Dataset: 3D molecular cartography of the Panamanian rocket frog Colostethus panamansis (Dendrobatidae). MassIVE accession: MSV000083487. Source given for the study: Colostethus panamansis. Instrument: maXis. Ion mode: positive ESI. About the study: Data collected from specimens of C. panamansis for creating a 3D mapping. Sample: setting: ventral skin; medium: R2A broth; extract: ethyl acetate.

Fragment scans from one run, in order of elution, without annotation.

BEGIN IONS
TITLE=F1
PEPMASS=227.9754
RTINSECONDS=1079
202.9667 999
212.9511 698
166.9459 446
194.9423 386
184.9587 367
204.9488 234
213.9543 210
167.9434 165
203.9746 150
176.9324 148
148.9350 141
149.0614 141
105.0314 111
195.9396 91
END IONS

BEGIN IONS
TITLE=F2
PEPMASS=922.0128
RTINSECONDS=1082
922.0071 999
622.0323 147
789.9796 64
421.3884 39
731.7036 36
537.6475 35
643.9841 34
437.2114 31
264.0393 31
620.8208 30
293.1057 29
325.0089 29
250.9002 29
431.9307 29
END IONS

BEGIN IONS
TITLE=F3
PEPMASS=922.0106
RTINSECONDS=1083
922.0092 999
622.0302 175
644.0007 85
631.7360 53
718.9355 51
238.1547 48
247.0020 48
706.9502 47
203.0335 46
407.0701 44
648.8591 42
763.0436 38
658.0582 37
560.1540 35
END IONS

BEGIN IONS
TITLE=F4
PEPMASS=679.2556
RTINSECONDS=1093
365.1385 999
337.1035 757
366.1341 268
338.1129 186
367.1404 87
509.0814 70
540.0093 62
519.1050 61
107.0449 53
579.1750 53
229.0302 51
621.0081 50
187.1024 48
164.0755 45
END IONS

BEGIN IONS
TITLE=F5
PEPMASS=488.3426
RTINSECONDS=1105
444.3480 999
445.3474 179
111.0810 118
446.3452 116
171.0319 94
136.9288 92
369.3025 89
193.1189 85
441.2244 76
140.9736 69
207.0220 68
300.0533 68
249.1475 67
427.3529 65
END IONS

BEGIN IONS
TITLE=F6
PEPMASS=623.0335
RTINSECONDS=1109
540.0055 999
623.0330 963
477.9890 391
558.0162 316
475.9941 259
393.9701 251
455.9892 171
413.9758 163
415.9703 145
331.9546 119
541.0085 114
289.9429 92
351.9601 87
269.9357 58
END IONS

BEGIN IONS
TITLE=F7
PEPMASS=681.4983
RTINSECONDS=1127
365.1372 999
337.1073 429
366.1401 172
133.0868 79
210.1170 76
622.0148 74
222.1392 66
102.0709 62
237.1064 60
339.1121 58
177.1120 50
367.1378 47
613.3609 47
333.1857 45
END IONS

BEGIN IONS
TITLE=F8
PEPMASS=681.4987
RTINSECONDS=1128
365.1364 999
337.1027 385
177.1133 380
133.0860 322
366.1424 309
117.0910 127
195.1197 93
295.7021 89
358.1433 88
367.1433 88
338.1078 81
165.0504 72
210.1086 71
253.2897 59
END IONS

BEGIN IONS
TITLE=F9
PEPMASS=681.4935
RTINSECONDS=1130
365.1343 999
337.1026 501
133.0866 307
366.1341 236
177.1107 216
221.1446 132
338.1105 123
164.1025 108
179.1020 87
195.1472 75
354.2192 70
679.4077 68
166.0984 67
188.1038 64
END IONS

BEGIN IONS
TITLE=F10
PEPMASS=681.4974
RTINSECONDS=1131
365.1357 999
337.1035 882
133.0882 407
366.1366 300
177.1108 270
199.1288 225
221.1389 201
338.1087 187
283.1685 170
144.0757 150
188.1060 147
341.3401 136
159.0990 128
367.1308 113
END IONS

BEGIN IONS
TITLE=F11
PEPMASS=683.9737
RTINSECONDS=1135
177.1108 999
133.0857 957
221.1396 376
337.1020 373
188.1001 347
265.1610 271
377.2130 256
155.0969 225
166.0894 219
146.0986 214
232.1233 211
327.2057 199
117.0866 181
283.1738 180
END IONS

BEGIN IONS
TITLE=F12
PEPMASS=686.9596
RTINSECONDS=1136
686.9545 999
133.0874 672
683.9710 269
166.0909 230
283.1721 227
144.0791 212
177.1133 209
338.1057 205
188.1037 193
455.3360 148
175.1531 136
685.3734 122
327.1899 121
333.1859 118
END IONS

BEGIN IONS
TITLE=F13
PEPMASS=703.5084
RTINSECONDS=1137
133.0855 999
177.1131 582
117.0894 276
178.1118 226
377.2173 214
199.1322 152
365.1408 146
221.1376 130
703.5173 129
393.2190 127
265.1806 124
283.1785 118
175.0931 117
254.1468 114
END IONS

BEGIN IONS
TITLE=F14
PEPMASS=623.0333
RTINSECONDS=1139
623.0314 999
540.0059 931
477.9905 331
558.0154 290
475.9935 273
393.9710 250
455.9873 227
541.0076 168
413.9746 133
331.9533 108
351.9597 99
289.9425 92
415.9732 90
457.9826 81
END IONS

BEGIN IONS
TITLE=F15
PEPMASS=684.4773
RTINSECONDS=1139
177.1132 999
133.0860 615
221.1381 304
166.0923 257
421.2400 186
377.2139 170
124.0814 163
102.0675 160
199.1229 156
681.2662 154
505.3513 129
175.0942 108
682.3007 105
675.9726 100
END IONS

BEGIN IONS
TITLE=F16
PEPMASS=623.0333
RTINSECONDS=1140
623.0327 999
540.0069 836
477.9892 358
558.0166 254
475.9921 199
455.9892 177
393.9706 176
413.9760 159
541.0073 112
331.9542 107
415.9742 104
373.9622 76
457.9839 74
351.9591 69
END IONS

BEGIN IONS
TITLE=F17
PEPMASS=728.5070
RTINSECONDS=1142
133.0856 999
262.2526 781
177.1124 525
144.0766 282
188.1014 242
166.0925 239
728.5005 227
263.2613 216
546.5229 198
221.1397 196
528.5113 188
232.1311 186
178.1157 169
283.1733 163
END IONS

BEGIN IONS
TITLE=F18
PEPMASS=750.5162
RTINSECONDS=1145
177.1117 999
133.0847 892
748.5739 386
750.5093 262
221.1397 247
283.1752 244
199.1254 234
155.0990 226
188.1020 176
232.1311 157
657.3604 157
126.1379 154
209.1200 141
741.5039 139
END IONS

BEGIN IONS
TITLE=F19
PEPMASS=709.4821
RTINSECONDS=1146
133.0851 999
177.1126 857
365.1393 714
232.1323 629
366.1358 596
161.1160 561
706.4922 543
333.1942 496
210.1172 427
144.0793 411
398.1787 393
184.0778 376
528.4216 362
706.9952 352
END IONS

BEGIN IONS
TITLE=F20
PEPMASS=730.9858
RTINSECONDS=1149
730.9785 999
144.0751 267
177.1143 259
133.0862 170
728.5205 151
728.0032 142
333.1846 108
262.2523 104
221.1390 94
210.1177 90
421.2415 88
117.0895 86
188.0985 71
455.3259 67
END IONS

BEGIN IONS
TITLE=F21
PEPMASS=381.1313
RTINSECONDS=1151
381.1286 999
336.2274 164
291.1701 114
279.1728 56
225.1632 52
346.2399 47
213.0165 45
335.2289 45
112.0739 40
166.0936 36
109.1006 36
225.1202 34
349.8835 34
208.1030 33
END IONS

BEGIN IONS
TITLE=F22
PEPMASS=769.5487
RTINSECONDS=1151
177.1130 999
133.0859 878
221.1380 353
175.0954 299
199.1243 254
769.5596 250
283.1758 232
166.0920 211
124.0797 152
243.1505 144
97.0964 143
287.1485 143
337.0993 142
117.0947 135
END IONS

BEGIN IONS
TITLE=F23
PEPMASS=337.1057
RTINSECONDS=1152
337.1030 999
229.0018 123
318.1625 88
237.1527 87
175.1362 84
335.2175 83
164.0318 82
98.0865 76
246.9989 75
249.1416 74
123.0815 72
294.1200 72
186.9935 70
281.0969 70
END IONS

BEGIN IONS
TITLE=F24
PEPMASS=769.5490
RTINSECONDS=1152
177.1116 999
133.0868 763
769.5460 518
221.1345 336
183.2120 295
117.0905 294
265.1609 262
210.1158 237
188.1026 218
385.3706 194
199.1234 178
166.0905 176
283.1779 173
377.2061 172
END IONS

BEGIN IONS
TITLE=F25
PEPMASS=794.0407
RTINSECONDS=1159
133.0861 999
177.1121 871
794.0355 677
188.1022 559
221.1386 444
166.0904 377
791.5630 354
144.0779 326
341.3393 294
199.1226 262
792.0712 260
283.1762 252
265.1656 237
336.2607 189
END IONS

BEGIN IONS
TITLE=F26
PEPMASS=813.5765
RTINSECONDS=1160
133.0859 999
177.1125 876
144.0766 424
221.1384 418
188.1030 301
283.1726 235
811.4214 234
175.0979 198
309.1867 176
134.0909 173
385.3648 131
377.2122 131
166.0890 120
195.1239 119
END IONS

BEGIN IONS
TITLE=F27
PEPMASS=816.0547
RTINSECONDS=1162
177.1135 999
133.0865 823
816.0493 479
813.5759 335
221.1382 306
188.1044 295
166.0900 225
117.0899 219
239.1453 204
283.1747 194
341.3373 167
377.2189 159
336.2561 156
385.3694 155
END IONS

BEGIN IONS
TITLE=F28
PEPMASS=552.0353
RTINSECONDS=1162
133.0863 999
377.2147 880
177.1135 838
166.0893 729
283.1711 624
144.0782 524
333.1886 459
429.2818 403
525.2871 384
337.1017 383
375.2009 380
388.3040 380
421.2344 316
419.2311 314
END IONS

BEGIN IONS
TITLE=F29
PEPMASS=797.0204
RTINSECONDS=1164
797.0190 999
177.1111 320
794.5308 265
221.1359 218
188.1069 182
795.0450 176
283.1736 168
795.3264 143
210.1161 140
327.1974 128
793.5345 117
144.0759 106
485.3384 104
287.1479 98
END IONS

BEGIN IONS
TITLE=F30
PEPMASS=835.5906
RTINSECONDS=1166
177.1115 999
133.0861 732
221.1391 360
283.1794 224
175.0976 215
835.5844 176
117.0920 163
173.1537 155
232.1307 145
199.1248 132
161.1164 107
115.1097 106
188.1003 101
124.0810 100
END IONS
